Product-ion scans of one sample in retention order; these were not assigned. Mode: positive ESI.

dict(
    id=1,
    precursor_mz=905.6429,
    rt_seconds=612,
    mz=np.array([157.118,878.616,884.612,885.108,901.580,902.106,902.396,902.535,902.623,903.127,903.204,903.627,904.140,905.648]),
    intensity=np.array([250,186,287,317,712,857,162,142,999,692,159,587,246,361])
)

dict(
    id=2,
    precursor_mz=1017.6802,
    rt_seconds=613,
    mz=np.array([87.043,117.092,445.282,505.330,911.630,965.673,995.170,995.217,995.686,996.170,1014.241,1015.211,1015.710,1017.687]),
    intensity=np.array([175,97,62,68,56,56,60,54,58,56,52,244,369,999])
)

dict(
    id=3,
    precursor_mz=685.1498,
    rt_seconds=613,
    mz=np.array([81.031,87.044,117.090,175.134,186.122,215.144,233.175,273.184,296.200,545.364,679.458,680.477,683.433,685.147]),
    intensity=np.array([680,688,657,256,449,251,326,311,231,238,334,231,264,999])
)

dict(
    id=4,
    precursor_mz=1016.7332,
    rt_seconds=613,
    mz=np.array([87.044,117.089,118.095,313.198,679.458,932.135,994.691,995.170,1012.725,1013.066,1013.151,1013.741,1015.208,1016.732]),
    intensity=np.array([386,165,187,204,162,131,165,193,156,145,128,153,999,664])
)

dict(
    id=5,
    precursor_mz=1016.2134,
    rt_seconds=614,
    mz=np.array([87.044,117.090,175.129,621.419,679.465,994.670,995.177,995.691,996.192,1012.712,1013.223,1013.279,1013.754,1016.212]),
    intensity=np.array([296,160,109,110,80,81,214,142,98,244,103,87,139,999])
)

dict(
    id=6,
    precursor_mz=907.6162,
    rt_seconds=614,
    mz=np.array([87.042,157.128,654.408,884.617,885.119,903.118,903.604,904.135,904.217,904.621,904.671,905.139,905.642,907.615]),
    intensity=np.array([122,74,68,188,227,184,146,147,76,136,81,431,313,999])
)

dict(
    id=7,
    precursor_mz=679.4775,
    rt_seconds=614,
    mz=np.array([81.034,87.043,117.088,229.150,337.104,338.104,365.138,366.136,367.142,447.303,631.406,663.456,677.127,677.401]),
    intensity=np.array([77,100,102,73,487,101,999,172,82,71,87,103,71,447])
)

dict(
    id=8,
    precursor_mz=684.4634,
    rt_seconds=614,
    mz=np.array([81.030,87.041,99.078,115.078,117.091,186.124,215.147,233.170,247.835,371.243,409.269,467.309,505.344,679.463]),
    intensity=np.array([607,647,562,647,823,613,454,488,999,585,619,500,477,460])
)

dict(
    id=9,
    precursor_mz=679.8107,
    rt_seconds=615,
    mz=np.array([81.032,117.090,337.108,365.139,366.140,383.138,439.200,495.268,551.324,552.330,607.400,663.453,664.455,677.412]),
    intensity=np.array([146,142,380,999,267,211,213,310,360,189,196,596,245,440])
)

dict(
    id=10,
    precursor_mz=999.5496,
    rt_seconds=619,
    mz=np.array([337.105,338.108,339.106,685.435,686.440]),
    intensity=np.array([999,214,30,186,92])
)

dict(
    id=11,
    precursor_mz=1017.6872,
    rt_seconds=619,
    mz=np.array([87.043,117.090,175.132,203.124,737.499,854.587,994.689,995.172,995.689,996.198,1013.750,1015.203,1015.707,1017.685]),
    intensity=np.array([134,63,51,40,53,40,83,67,78,58,62,223,312,999])
)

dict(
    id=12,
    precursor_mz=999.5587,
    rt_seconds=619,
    mz=np.array([337.105,338.110,339.115,685.441,686.440]),
    intensity=np.array([999,153,45,135,76])
)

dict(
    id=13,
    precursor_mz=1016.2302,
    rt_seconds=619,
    mz=np.array([87.043,117.091,203.132,313.202,563.378,621.409,679.456,737.496,994.655,994.696,995.184,995.691,1013.742,1016.219]),
    intensity=np.array([342,290,135,156,122,139,117,191,118,154,156,148,206,999])
)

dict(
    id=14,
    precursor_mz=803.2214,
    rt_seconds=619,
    mz=np.array([87.044,137.109,143.081,145.088,175.135,291.221,783.874,800.025,800.551,800.882,801.233,801.564,801.611,803.219]),
    intensity=np.array([310,110,137,131,191,108,108,112,168,260,295,295,233,999])
)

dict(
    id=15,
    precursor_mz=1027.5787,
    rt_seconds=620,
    mz=np.array([226.953,365.053,365.136,366.143,685.428,1025.661,1027.592]),
    intensity=np.array([30,32,999,131,97,111,37])
)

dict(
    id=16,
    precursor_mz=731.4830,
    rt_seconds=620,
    mz=np.array([337.105,668.022,685.438,686.439,687.443,688.448,689.449,705.467,727.982,728.493,728.821,729.001,729.420,729.501]),
    intensity=np.array([57,50,111,953,999,208,93,46,155,419,60,263,48,192])
)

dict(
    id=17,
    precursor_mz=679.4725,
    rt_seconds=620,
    mz=np.array([327.078,337.106,365.136,366.136,383.139,439.203,495.265,496.265,551.331,607.393,663.456,664.457,665.465,677.408]),
    intensity=np.array([99,176,262,129,126,291,341,106,285,311,999,315,100,154])
)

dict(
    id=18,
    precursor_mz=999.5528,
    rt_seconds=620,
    mz=np.array([337.105,338.108,341.232,685.438,686.432,687.454,999.550]),
    intensity=np.array([999,147,34,143,108,53,31])
)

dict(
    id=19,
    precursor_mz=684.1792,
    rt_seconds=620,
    mz=np.array([267.175,325.221,383.139,389.253,439.201,447.291,495.269,496.268,551.326,552.334,607.393,608.395,663.454,664.455]),
    intensity=np.array([363,457,410,393,391,377,775,532,709,404,524,373,598,999])
)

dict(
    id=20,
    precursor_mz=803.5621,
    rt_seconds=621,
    mz=np.array([87.045,175.132,591.363,795.896,799.909,800.492,800.557,800.892,801.034,801.211,801.248,801.570,801.880,803.563]),
    intensity=np.array([146,117,115,103,107,120,251,521,99,152,225,305,231,999])
)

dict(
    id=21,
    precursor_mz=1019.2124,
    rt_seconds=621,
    mz=np.array([87.043,117.093,203.129,621.418,679.468,853.581,995.167,1015.205,1015.706,1016.226,1016.724,1017.229,1017.688,1019.208]),
    intensity=np.array([42,26,20,20,22,20,35,74,68,112,109,89,293,999])
)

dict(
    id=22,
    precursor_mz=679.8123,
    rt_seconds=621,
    mz=np.array([327.076,337.104,365.137,366.137,383.140,439.202,495.267,496.268,551.328,607.391,608.391,663.454,664.456,677.408]),
    intensity=np.array([234,465,851,206,290,530,497,200,564,585,216,999,495,592])
)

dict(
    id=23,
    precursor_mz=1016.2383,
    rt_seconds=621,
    mz=np.array([87.044,117.092,389.263,505.338,563.369,621.400,679.450,737.502,795.547,853.587,969.661,994.679,1013.666,1014.248]),
    intensity=np.array([937,657,472,534,999,465,561,848,807,554,493,814,513,520])
)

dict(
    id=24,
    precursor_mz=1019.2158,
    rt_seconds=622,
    mz=np.array([81.031,87.043,157.125,679.463,796.559,853.579,995.165,1015.201,1015.696,1016.229,1016.721,1017.229,1017.684,1019.208]),
    intensity=np.array([28,64,19,25,20,20,24,58,72,104,116,59,215,999])
)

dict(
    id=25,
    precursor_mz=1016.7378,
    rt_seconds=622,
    mz=np.array([87.042,99.081,447.289,563.373,621.424,737.504,853.576,853.602,911.636,969.689,994.696,1014.245,1015.216,1016.737]),
    intensity=np.array([237,134,146,95,102,253,98,105,113,103,143,92,337,999])
)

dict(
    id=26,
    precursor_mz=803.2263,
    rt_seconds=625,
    mz=np.array([175.132,215.145,216.149,267.164,494.569,799.558,799.626,800.492,800.547,800.902,801.228,801.425,801.568,803.224]),
    intensity=np.array([111,68,64,78,71,144,63,63,103,190,164,60,329,999])
)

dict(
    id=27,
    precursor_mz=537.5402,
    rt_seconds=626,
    mz=np.array([271.280,281.297,282.280,283.281,284.290,299.311,300.309,310.314,537.534]),
    intensity=np.array([32,218,999,193,32,144,77,43,508])
)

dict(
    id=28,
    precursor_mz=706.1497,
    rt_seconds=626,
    mz=np.array([87.044,233.179,283.266,316.206,331.220,337.105,365.138,366.150,686.790,687.144,703.518,703.813,704.472,706.144]),
    intensity=np.array([121,78,98,78,78,76,931,104,83,90,82,115,292,999])
)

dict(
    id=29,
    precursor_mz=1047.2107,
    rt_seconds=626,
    mz=np.array([87.045,200.124,233.182,291.213,909.095,1018.696,1023.698,1024.222,1024.700,1044.234,1044.358,1044.731,1045.240,1047.209]),
    intensity=np.array([103,45,37,38,35,51,84,55,49,190,43,365,187,999])
)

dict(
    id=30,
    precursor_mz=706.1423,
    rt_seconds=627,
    mz=np.array([87.044,100.090,117.091,175.132,233.174,244.169,287.684,365.136,366.141,387.240,703.823,704.152,704.496,706.145]),
    intensity=np.array([98,51,146,64,112,57,45,251,143,47,135,122,149,999])
)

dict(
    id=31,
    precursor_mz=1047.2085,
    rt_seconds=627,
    mz=np.array([81.032,87.043,99.079,175.147,559.517,922.595,1023.686,1024.187,1025.188,1044.237,1044.405,1044.734,1045.237,1047.205]),
    intensity=np.array([39,218,64,42,44,35,67,45,35,178,36,114,131,999])
)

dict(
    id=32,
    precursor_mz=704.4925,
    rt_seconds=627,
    mz=np.array([81.032,87.043,117.090,293.191,325.222,365.136,366.142,447.302,679.458,701.446,701.528,702.512,702.824,704.494]),
    intensity=np.array([343,736,368,217,405,999,234,238,234,217,255,410,272,426])
)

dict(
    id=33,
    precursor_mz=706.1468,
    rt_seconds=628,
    mz=np.array([87.044,117.086,200.127,229.147,273.187,365.136,366.133,686.801,687.142,702.484,703.826,704.144,704.495,706.145]),
    intensity=np.array([67,51,56,60,55,248,63,54,57,73,108,104,223,999])
)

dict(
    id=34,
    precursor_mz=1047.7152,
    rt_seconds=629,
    mz=np.array([81.028,87.043,117.088,650.401,737.508,1023.698,1024.200,1044.227,1044.730,1045.028,1045.227,1045.742,1046.121,1047.715]),
    intensity=np.array([40,71,26,32,31,39,44,182,156,26,138,58,24,999])
)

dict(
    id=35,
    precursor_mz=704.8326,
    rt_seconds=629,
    mz=np.array([81.031,87.045,99.084,117.091,175.134,186.123,244.174,247.826,257.160,313.202,365.139,366.136,702.606,704.824]),
    intensity=np.array([314,974,264,663,260,260,221,214,271,214,999,392,203,521])
)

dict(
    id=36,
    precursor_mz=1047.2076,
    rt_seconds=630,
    mz=np.array([87.043,117.091,203.128,565.410,995.690,1019.223,1023.694,1024.215,1024.713,1044.222,1044.725,1045.029,1045.242,1047.211]),
    intensity=np.array([136,54,70,37,36,33,85,41,52,200,223,35,230,999])
)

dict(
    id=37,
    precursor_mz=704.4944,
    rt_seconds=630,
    mz=np.array([81.031,87.043,99.079,101.097,117.091,186.124,215.147,233.177,331.212,365.132,583.414,701.423,702.503,704.490]),
    intensity=np.array([165,885,193,152,363,165,160,208,177,999,170,332,309,459])
)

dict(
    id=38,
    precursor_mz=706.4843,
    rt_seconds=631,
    mz=np.array([81.029,87.044,117.090,175.133,200.125,247.829,325.216,365.133,366.141,703.818,704.150,704.487,704.828,706.485]),
    intensity=np.array([49,108,57,48,34,39,39,111,46,92,184,168,123,999])
)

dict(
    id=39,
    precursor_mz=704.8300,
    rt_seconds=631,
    mz=np.array([81.031,87.045,117.092,145.091,175.134,345.231,365.139,366.143,389.249,447.317,554.885,679.452,702.491,704.826]),
    intensity=np.array([527,687,576,297,371,249,999,301,282,264,308,282,513,906])
)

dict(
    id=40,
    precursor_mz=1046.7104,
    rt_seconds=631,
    mz=np.array([87.044,88.047,99.079,117.094,145.089,175.134,229.146,995.180,1023.702,1024.200,1024.706,1044.223,1044.724,1046.702]),
    intensity=np.array([191,28,38,53,30,57,38,28,87,49,60,194,218,999])
)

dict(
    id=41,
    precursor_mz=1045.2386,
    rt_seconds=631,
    mz=np.array([87.044,101.096,117.092,175.130,203.128,747.477,795.550,960.187,1023.690,1024.210,1024.708,1042.250,1042.735,1045.236]),
    intensity=np.array([350,106,136,167,178,89,89,93,218,366,200,171,136,999])
)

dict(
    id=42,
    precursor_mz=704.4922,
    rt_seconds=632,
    mz=np.array([81.030,87.044,117.089,175.134,215.148,229.142,233.175,325.218,344.899,365.134,621.432,699.158,702.156,704.492]),
    intensity=np.array([261,867,528,473,195,235,331,285,217,999,191,199,303,730])
)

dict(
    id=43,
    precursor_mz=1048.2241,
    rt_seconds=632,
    mz=np.array([87.043,200.121,1023.707,1024.195,1025.197,1044.224,1044.720,1045.237,1045.682,1045.738,1046.177,1046.243,1046.707,1048.225]),
    intensity=np.array([87,55,41,58,47,115,218,213,33,83,39,86,935,999])
)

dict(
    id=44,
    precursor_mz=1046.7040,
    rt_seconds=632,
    mz=np.array([81.030,87.043,117.093,233.175,384.283,853.584,997.657,1023.687,1024.181,1024.704,1042.768,1044.228,1044.731,1046.705]),
    intensity=np.array([58,149,34,50,24,39,26,74,39,59,29,283,241,999])
)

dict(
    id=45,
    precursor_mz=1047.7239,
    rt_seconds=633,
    mz=np.array([81.031,87.044,101.091,117.093,200.116,679.449,1023.690,1024.200,1044.234,1044.732,1045.238,1045.753,1046.030,1047.719]),
    intensity=np.array([21,79,21,28,23,20,51,40,97,197,184,90,22,999])
)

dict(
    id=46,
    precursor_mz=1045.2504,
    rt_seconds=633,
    mz=np.array([87.041,117.090,203.128,417.249,621.413,737.495,853.581,994.669,1023.705,1024.208,1024.700,1025.188,1042.745,1045.247]),
    intensity=np.array([285,126,148,135,143,126,184,131,152,431,189,167,143,999])
)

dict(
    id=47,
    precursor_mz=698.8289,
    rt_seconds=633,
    mz=np.array([81.029,87.044,99.075,117.090,175.132,273.185,337.103,342.213,389.253,505.336,559.522,679.483,696.134,696.977]),
    intensity=np.array([395,999,339,242,330,493,349,246,232,325,321,377,372,307])
)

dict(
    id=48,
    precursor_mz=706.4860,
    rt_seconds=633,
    mz=np.array([87.042,99.080,117.090,175.138,186.125,302.205,363.920,365.136,703.814,704.152,704.492,704.824,704.967,706.484]),
    intensity=np.array([34,30,67,36,42,34,31,111,37,52,99,67,30,999])
)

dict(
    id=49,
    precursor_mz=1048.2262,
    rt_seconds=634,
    mz=np.array([87.044,447.289,853.593,854.588,1024.701,1044.220,1044.735,1045.150,1045.244,1045.748,1046.257,1046.590,1046.706,1048.230]),
    intensity=np.array([47,28,41,26,41,53,130,27,128,126,53,41,563,999])
)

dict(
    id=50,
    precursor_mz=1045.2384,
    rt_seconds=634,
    mz=np.array([87.043,175.134,255.161,505.321,631.414,737.512,739.523,795.548,1023.690,1024.189,1024.710,1042.804,1043.273,1045.224]),
    intensity=np.array([408,500,187,178,141,239,138,218,475,392,172,172,291,999])
)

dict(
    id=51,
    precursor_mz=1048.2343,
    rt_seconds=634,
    mz=np.array([81.028,87.044,117.090,255.156,679.454,1023.712,1024.199,1044.227,1044.727,1045.244,1045.749,1046.252,1046.707,1048.232]),
    intensity=np.array([22,37,30,20,26,33,19,57,126,248,168,82,543,999])
)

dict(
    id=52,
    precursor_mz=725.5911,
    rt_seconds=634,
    mz=np.array([87.044,117.091,133.087,383.138,439.196,685.438,686.446,687.445,706.156,706.479,706.834,722.612,723.606,725.594]),
    intensity=np.array([80,40,38,47,42,999,463,52,132,100,160,40,96,616])
)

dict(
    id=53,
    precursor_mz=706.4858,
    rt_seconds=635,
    mz=np.array([117.089,175.131,186.123,286.859,325.221,365.137,438.291,467.311,496.327,699.159,703.816,704.492,704.831,706.485]),
    intensity=np.array([37,32,50,27,37,88,34,29,39,27,34,79,50,999])
)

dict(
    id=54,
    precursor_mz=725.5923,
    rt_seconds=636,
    mz=np.array([87.043,493.331,685.438,686.439,687.451,706.156,706.481,706.813,722.514,722.594,723.498,723.598,723.833,725.590]),
    intensity=np.array([75,42,999,439,118,57,60,112,112,41,72,65,43,666])
)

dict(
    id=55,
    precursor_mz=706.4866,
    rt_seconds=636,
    mz=np.array([87.043,117.091,186.124,267.178,305.875,325.216,365.134,366.138,447.295,525.349,679.462,704.494,704.825,706.485]),
    intensity=np.array([27,45,20,28,23,23,96,20,20,20,32,76,59,999])
)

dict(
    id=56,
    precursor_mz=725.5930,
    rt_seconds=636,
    mz=np.array([81.031,87.042,89.058,117.090,663.455,685.436,686.437,687.438,705.806,706.493,706.823,723.529,723.604,725.590]),
    intensity=np.array([69,53,50,89,47,999,417,72,49,101,67,72,62,668])
)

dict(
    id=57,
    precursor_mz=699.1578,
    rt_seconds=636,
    mz=np.array([117.090,157.119,175.133,215.144,233.180,273.191,286.865,371.244,438.290,583.900,679.462,695.475,696.483,697.517]),
    intensity=np.array([999,415,760,493,485,760,387,556,436,394,584,795,521,429])
)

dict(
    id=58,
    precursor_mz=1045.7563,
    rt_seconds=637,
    mz=np.array([87.045,621.419,679.460,737.513,853.584,912.621,969.687,1023.713,1024.216,1027.706,1042.219,1042.724,1044.214,1045.755]),
    intensity=np.array([234,127,261,161,157,168,154,157,159,129,132,154,565,999])
)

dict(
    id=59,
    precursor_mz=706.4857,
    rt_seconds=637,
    mz=np.array([99.080,117.089,157.122,186.130,215.148,305.870,365.135,366.140,447.297,496.328,703.811,704.489,704.830,706.486]),
    intensity=np.array([31,50,22,28,29,25,59,23,32,27,30,41,74,999])
)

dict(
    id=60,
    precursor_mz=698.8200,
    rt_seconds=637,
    mz=np.array([81.030,87.045,117.088,175.132,233.177,273.191,286.856,351.226,380.744,389.248,467.306,506.346,559.529,695.476]),
    intensity=np.array([597,516,939,952,577,791,469,610,436,670,999,449,557,469])
)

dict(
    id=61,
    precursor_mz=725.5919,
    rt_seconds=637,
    mz=np.array([87.047,337.106,685.434,686.441,687.441,689.441,706.156,706.482,706.811,722.461,722.515,723.184,723.497,725.597]),
    intensity=np.array([90,58,999,677,160,46,122,76,127,94,48,50,123,733])
)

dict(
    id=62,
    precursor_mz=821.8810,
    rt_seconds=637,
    mz=np.array([81.068,87.041,322.199,647.399,706.805,803.205,817.888,818.241,818.912,819.093,819.867,819.904,820.227,821.880]),
    intensity=np.array([142,318,135,159,149,166,135,149,235,138,249,384,442,999])
)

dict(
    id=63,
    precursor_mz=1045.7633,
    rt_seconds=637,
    mz=np.array([117.092,157.109,233.172,447.278,679.453,737.399,737.495,795.543,969.660,1037.245,1043.271,1043.803,1044.230,1045.752]),
    intensity=np.array([429,277,207,234,386,238,418,332,281,297,336,254,999,964])
)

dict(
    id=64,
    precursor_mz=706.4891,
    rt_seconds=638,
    mz=np.array([175.133,233.176,247.829,305.874,365.138,438.291,467.308,679.462,703.813,704.150,704.500,704.837,704.967,706.485]),
    intensity=np.array([44,34,27,46,83,31,26,34,25,30,62,73,31,999])
)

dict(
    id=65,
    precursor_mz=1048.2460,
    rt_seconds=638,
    mz=np.array([87.043,563.383,621.421,622.411,737.500,795.542,853.598,969.662,1044.220,1044.736,1045.250,1045.752,1046.266,1046.707]),
    intensity=np.array([109,102,104,96,144,170,166,111,138,201,712,730,218,999])
)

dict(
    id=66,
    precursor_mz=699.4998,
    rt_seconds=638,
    mz=np.array([87.042,117.092,247.837,267.183,325.221,380.745,389.246,447.290,448.301,496.326,505.333,621.409,696.106,697.477]),
    intensity=np.array([628,672,628,840,637,637,857,637,857,654,866,999,707,592])
)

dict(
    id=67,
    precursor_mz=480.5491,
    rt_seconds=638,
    mz=np.array([107.965,133.085,173.036,254.283,255.288,277.093,310.295,321.317,361.997,393.234,403.068,413.260,414.208,480.551]),
    intensity=np.array([65,37,46,71,41,48,58,37,53,46,41,39,42,999])
)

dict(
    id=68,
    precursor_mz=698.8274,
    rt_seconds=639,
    mz=np.array([81.031,87.044,117.089,175.137,233.175,267.175,305.877,311.298,325.206,438.797,467.302,505.352,563.365,679.463]),
    intensity=np.array([453,317,502,420,453,999,682,333,371,377,328,410,399,349])
)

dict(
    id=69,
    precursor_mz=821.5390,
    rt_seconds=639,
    mz=np.array([81.031,87.044,203.126,214.120,260.159,295.859,467.327,544.972,588.382,764.848,786.487,787.529,819.571,819.920]),
    intensity=np.array([456,974,543,913,518,851,506,530,543,444,555,580,456,999])
)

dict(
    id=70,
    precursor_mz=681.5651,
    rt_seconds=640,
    mz=np.array([337.104,338.108,365.139,366.140,439.204,495.266,551.321,663.451,664.463,677.432,678.420,679.464,679.968,681.563]),
    intensity=np.array([322,108,999,220,117,94,111,598,231,94,210,292,121,854])
)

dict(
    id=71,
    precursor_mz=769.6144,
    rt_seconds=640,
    mz=np.array([87.045,212.969,235.079,269.918,284.266,337.091,383.021,425.214,706.153,725.516,735.005,765.664,767.885,769.619]),
    intensity=np.array([44,44,44,48,57,44,45,91,54,62,49,63,61,999])
)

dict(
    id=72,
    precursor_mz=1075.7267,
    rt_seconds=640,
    mz=np.array([158.967,203.102,226.961,730.055,866.596,879.587,943.181,1047.711,1048.220,1073.081,1073.242,1073.732,1073.785,1075.716]),
    intensity=np.array([89,110,86,92,95,104,125,173,134,107,179,137,131,999])
)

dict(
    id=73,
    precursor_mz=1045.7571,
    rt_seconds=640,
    mz=np.array([87.044,99.078,115.074,563.373,621.418,680.460,737.504,796.558,853.577,854.584,911.634,1043.765,1044.229,1045.758]),
    intensity=np.array([279,124,120,197,136,129,218,143,232,129,211,169,183,999])
)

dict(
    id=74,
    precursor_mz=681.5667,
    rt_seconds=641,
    mz=np.array([337.101,365.137,366.139,367.139,439.207,495.265,551.325,607.380,663.458,664.456,678.336,678.417,679.453,681.563]),
    intensity=np.array([243,813,156,54,68,80,61,95,410,225,64,198,242,999])
)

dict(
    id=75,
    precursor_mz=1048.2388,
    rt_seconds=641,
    mz=np.array([87.044,115.072,621.418,679.454,737.513,795.530,853.580,911.637,913.635,1045.244,1045.761,1046.261,1046.711,1048.236]),
    intensity=np.array([21,22,23,30,22,29,30,18,21,65,172,61,81,999])
)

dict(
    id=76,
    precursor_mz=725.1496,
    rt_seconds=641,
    mz=np.array([87.043,117.090,233.169,400.232,495.324,685.438,686.437,706.828,721.497,722.491,723.168,723.485,723.619,725.153]),
    intensity=np.array([163,54,55,54,84,999,264,116,88,72,189,162,53,457])
)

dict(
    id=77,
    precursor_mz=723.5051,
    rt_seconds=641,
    mz=np.array([87.044,283.265,284.265,533.323,685.433,686.447,687.452,706.490,706.817,719.997,720.645,721.500,721.583,723.498]),
    intensity=np.array([308,166,82,84,999,330,82,95,89,211,120,224,180,279])
)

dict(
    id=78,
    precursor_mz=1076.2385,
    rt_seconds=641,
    mz=np.array([87.041,200.125,706.423,861.257,875.522,1047.714,1048.235,1052.733,1053.195,1053.248,1073.258,1073.755,1074.258,1076.232]),
    intensity=np.array([111,60,56,61,60,90,106,76,85,81,256,217,156,999])
)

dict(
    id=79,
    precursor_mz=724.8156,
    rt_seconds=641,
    mz=np.array([87.043,203.124,229.146,685.438,686.391,686.442,687.444,706.144,706.482,721.496,721.548,722.513,723.155,724.820]),
    intensity=np.array([78,51,61,999,53,411,76,77,133,96,60,98,129,398])
)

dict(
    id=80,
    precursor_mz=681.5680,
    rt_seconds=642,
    mz=np.array([337.072,337.109,338.107,365.135,366.146,439.204,495.266,551.324,552.328,663.458,678.410,679.426,679.471,681.563]),
    intensity=np.array([80,326,178,810,175,110,98,101,85,302,247,178,184,999])
)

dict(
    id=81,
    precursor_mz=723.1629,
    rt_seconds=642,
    mz=np.array([81.033,87.044,200.119,203.126,261.176,283.264,685.437,686.445,719.489,720.494,720.635,721.512,721.569,723.164]),
    intensity=np.array([102,227,102,78,80,304,999,267,196,129,114,257,168,198])
)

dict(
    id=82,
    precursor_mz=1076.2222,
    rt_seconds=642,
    mz=np.array([87.043,313.195,473.289,1048.253,1052.689,1053.738,1054.211,1067.366,1067.411,1073.258,1073.567,1073.746,1074.258,1076.227]),
    intensity=np.array([73,60,38,70,44,51,46,36,50,111,37,167,171,999])
)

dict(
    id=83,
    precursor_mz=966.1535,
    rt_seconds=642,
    mz=np.array([87.044,117.092,157.122,226.951,312.042,899.641,930.616,943.137,961.683,962.658,963.031,963.195,963.673,964.170]),
    intensity=np.array([821,493,575,575,493,725,575,534,999,766,685,890,753,534])
)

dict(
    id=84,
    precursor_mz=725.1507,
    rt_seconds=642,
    mz=np.array([87.042,685.437,686.434,706.151,706.828,707.151,721.505,721.840,722.514,722.590,723.168,723.492,723.594,725.149]),
    intensity=np.array([169,999,338,192,84,79,153,71,82,90,176,314,73,939])
)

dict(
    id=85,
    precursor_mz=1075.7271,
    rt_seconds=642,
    mz=np.array([81.030,87.043,675.954,913.830,990.173,1001.706,1023.695,1048.750,1052.712,1053.216,1055.078,1073.248,1073.742,1075.729]),
    intensity=np.array([61,194,43,58,42,45,39,47,68,85,40,229,241,999])
)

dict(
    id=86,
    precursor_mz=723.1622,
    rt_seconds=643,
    mz=np.array([87.043,175.136,257.169,283.265,355.242,685.438,686.444,719.511,720.485,720.632,721.005,721.498,721.591,723.168]),
    intensity=np.array([394,112,114,144,109,999,248,231,173,94,126,349,121,313])
)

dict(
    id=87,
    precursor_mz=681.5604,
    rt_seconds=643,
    mz=np.array([337.105,338.110,365.134,366.143,439.199,495.265,551.327,608.401,663.448,664.449,678.421,679.419,679.466,681.565]),
    intensity=np.array([415,107,804,104,83,164,96,96,170,162,351,85,175,999])
)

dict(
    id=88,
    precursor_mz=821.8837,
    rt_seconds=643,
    mz=np.array([87.045,305.876,685.436,786.038,787.045,797.509,818.218,818.584,818.948,819.590,819.916,820.234,820.320,821.885]),
    intensity=np.array([235,90,95,104,122,97,95,245,97,95,501,282,95,999])
)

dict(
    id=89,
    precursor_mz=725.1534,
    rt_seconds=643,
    mz=np.array([87.043,117.090,203.127,685.436,686.445,706.471,706.823,721.493,721.529,722.516,723.164,723.500,723.619,725.149]),
    intensity=np.array([193,70,99,736,267,117,82,71,79,90,199,284,69,999])
)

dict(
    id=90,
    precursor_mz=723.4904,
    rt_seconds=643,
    mz=np.array([87.043,283.266,603.414,621.414,641.081,663.454,685.436,686.447,706.153,719.987,720.812,721.507,721.836,723.496]),
    intensity=np.array([142,113,85,92,83,114,999,412,152,201,100,248,130,315])
)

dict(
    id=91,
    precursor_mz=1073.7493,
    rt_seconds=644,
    mz=np.array([81.028,87.044,117.088,341.197,359.208,422.258,620.711,881.574,995.951,1055.245,1069.644,1070.759,1071.268,1073.754]),
    intensity=np.array([197,891,257,287,239,281,233,293,233,239,215,269,215,999])
)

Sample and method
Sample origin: Homo sapiens
Mass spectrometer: maXis
This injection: material: feces
Data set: Danone fermentation study
Keywords: fecal, fermentation, fermented foods
